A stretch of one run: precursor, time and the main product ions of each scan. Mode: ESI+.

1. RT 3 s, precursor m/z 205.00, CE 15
High, > 50 %	51.8938; 53.0790; 53.9564; 54.9903; 57.9945; 69.9228; 73.9980; 74.0826; 89.0762; 92.0473; 93.0862; 96.0152; 97.9328; 99.9917; 100.9542; 104.0867; 109.9624; 110.1298; 110.9294; 115.1067; 116.9586; 118.0373; 119.0342; 123.9993; 128.0901; 131.9007; 132.1304; 136.9312; 156.9684; 176.9849; 177.1929; 180.1460; 181.0215; 182.9838; 189.9698; 199.9955

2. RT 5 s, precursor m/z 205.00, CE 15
High, > 50 %	54.9825; 59.9277; 101.8932; 102.0253; 110.9172; 122.1320; 147.0259; 187.0277; 195.9136; 198.1614; 199.9877
Mid, 10–50 %	50.9608; 58.0281; 61.0843; 66.9023; 67.9738; 68.9956; 76.9980; 95.8632; 101.0215; 101.1205; 101.9233; 101.9379; 112.9666; 118.1508; 118.9508; 126.0741; 133.8644; 135.1003; 141.9571; 143.8821; 149.1161; 155.9774; 164.0325; 169.7894; 180.0550

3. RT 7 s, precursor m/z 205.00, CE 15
High, > 50 %	55.0277; 95.0465; 100.9907; 110.8619; 121.9804; 174.8718; 182.7865; 194.9138; 196.0482; 196.2449; 202.9314
Mid, 10–50 %	56.9738; 65.9417; 66.9596; 68.0856; 70.0727; 71.0585; 76.8711; 79.0384; 80.9713; 83.8704; 83.9440; 84.9845; 88.9381; 100.0730; 110.9115; 111.8491; 116.0889; 116.9901; 117.8474; 142.9576; 145.9863; 164.8228; 169.9195; 182.1996; 189.9895

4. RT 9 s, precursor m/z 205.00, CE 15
High, > 50 %	61.9353; 70.0965; 75.9918; 81.0247; 83.9260; 84.0102; 85.9188; 94.1091; 96.0473; 97.0153; 103.0635; 105.9436; 115.8370; 124.0959; 125.0226; 128.8374; 136.9087; 143.9932; 154.1815; 156.9650; 161.1094; 176.9138; 185.1214; 187.9717
Mid, 10–50 %	61.0604; 61.9094; 68.9920; 73.0771; 76.0050; 86.0151; 96.9856; 134.0870; 154.1654; 170.0527; 172.0031; 188.1174

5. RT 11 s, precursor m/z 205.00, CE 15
High, > 50 %	69.0131; 82.0135; 112.9410; 163.9681; 173.1824; 187.8665
Mid, 10–50 %	55.0617; 68.9013; 70.0210; 72.0899; 75.9011; 89.1079; 101.1401; 107.8731; 112.0995; 118.9890; 120.0329; 126.1080; 128.9944; 130.1530; 130.9298; 132.0876; 134.9641; 140.1363; 143.0098; 144.8166; 152.9538; 169.8141; 176.9340; 177.1242; 180.0114; 182.1771; 182.9980; 189.9131; 190.0569; 193.1141

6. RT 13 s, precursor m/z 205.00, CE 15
High, > 50 %	66.0709; 75.9341; 102.0221; 133.0111; 134.8473; 163.9653; 167.8160; 181.9924; 194.2014
Mid, 10–50 %	51.0008; 52.0702; 52.9227; 59.9782; 61.0902; 64.9430; 65.9618; 67.9436; 69.9612; 70.9479; 71.8896; 84.0815; 86.0039; 98.0886; 99.9054; 115.9100; 120.0332; 122.8945; 129.1578; 134.1360; 140.0335; 149.8809; 160.9048; 168.1319; 183.1271; 190.8941; 196.9281

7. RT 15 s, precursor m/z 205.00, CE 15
High, > 50 %	66.9590; 80.0609; 108.9994; 120.0336; 123.8547; 185.8963
Mid, 10–50 %	51.9255; 58.9829; 64.9493; 70.0391; 75.9575; 78.0772; 86.9276; 97.9184; 97.9896; 105.1337; 107.8919; 109.8616; 114.0739; 133.1740; 133.9090; 134.8192; 134.8742; 136.0214; 136.1285; 137.1463; 138.9074; 142.9319; 143.9574; 151.1214; 163.9183; 170.9390; 173.2107; 176.9341; 181.8811; 184.1429

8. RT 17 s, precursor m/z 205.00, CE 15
High, > 50 %	60.9241; 66.9321; 67.8916; 70.8763; 73.9934; 91.9916; 99.9961; 112.1084; 118.0360; 120.0356; 124.0253; 126.1396; 130.0985; 131.8759; 138.9127; 142.0965; 154.1007; 169.1578; 183.9659; 199.9899
Mid, 10–50 %	66.9055; 80.0633; 84.8805; 85.9215; 88.9587; 89.8814; 92.1304; 99.1216; 101.0566; 106.0222; 107.8509; 144.1778; 175.0010; 182.7930; 183.9182; 186.0697

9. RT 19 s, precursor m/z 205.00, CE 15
High, > 50 %	70.0056; 77.0320; 91.9228; 94.9732; 101.9175; 106.0065; 107.0491; 118.0373; 123.9407; 139.8183; 141.0641; 145.9625; 181.9902
Mid, 10–50 %	65.0462; 65.9398; 66.0417; 66.0885; 71.8864; 81.9734; 85.0769; 85.0849; 89.9488; 95.1323; 102.0235; 102.9646; 113.9117; 122.9525; 129.8342; 129.9588; 142.0444; 166.1239; 167.1407; 171.9967; 181.8704; 181.9341; 183.8120

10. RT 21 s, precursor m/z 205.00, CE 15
High, > 50 %	66.0220; 69.0492; 71.0383; 71.0708; 82.0290; 90.9217; 90.9548; 102.9757; 107.0734; 118.0350; 132.9153; 132.9478; 133.0161; 133.0968; 134.8748; 136.9895; 142.0364; 148.1520; 161.9982; 177.0358; 181.0645; 181.9755; 183.7812; 184.8432; 187.8547; 190.1491; 193.9289; 199.9932; 200.8471; 200.8523; 201.1059
Mid, 10–50 %	71.9938; 115.0237; 117.8707; 117.9405; 124.0189

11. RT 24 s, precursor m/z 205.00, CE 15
High, > 50 %	64.9187; 118.1446; 120.0323; 120.8878; 130.8826; 154.9364; 166.8661
Mid, 10–50 %	62.0055; 65.9583; 73.0192; 73.8744; 88.1073; 89.0824; 89.8661; 90.9373; 90.9540; 103.0038; 103.9404; 108.1298; 111.8728; 115.9384; 121.1438; 131.9028; 133.9361; 136.9716; 139.0792; 145.9367; 149.9255; 158.1981; 163.0794; 164.0157; 164.7925; 171.8683; 180.0778; 181.9843; 189.1686

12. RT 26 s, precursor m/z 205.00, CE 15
High, > 50 %	168.9339; 191.0813
Mid, 10–50 %	53.0369; 55.0795; 58.0341; 69.0022; 69.8979; 78.8730; 80.1079; 81.0755; 82.9876; 83.0175; 85.0615; 88.0468; 94.8807; 95.9533; 96.0131; 97.9220; 99.9943; 103.9953; 107.0390; 113.9954; 123.1542; 128.0914; 129.8367; 131.1138; 143.0512; 150.1615; 162.1157; 166.1948; 166.8621; 174.2131; 180.9303; 181.9906; 187.8608; 194.1882

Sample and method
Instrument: Waters SYNAPT G2-S
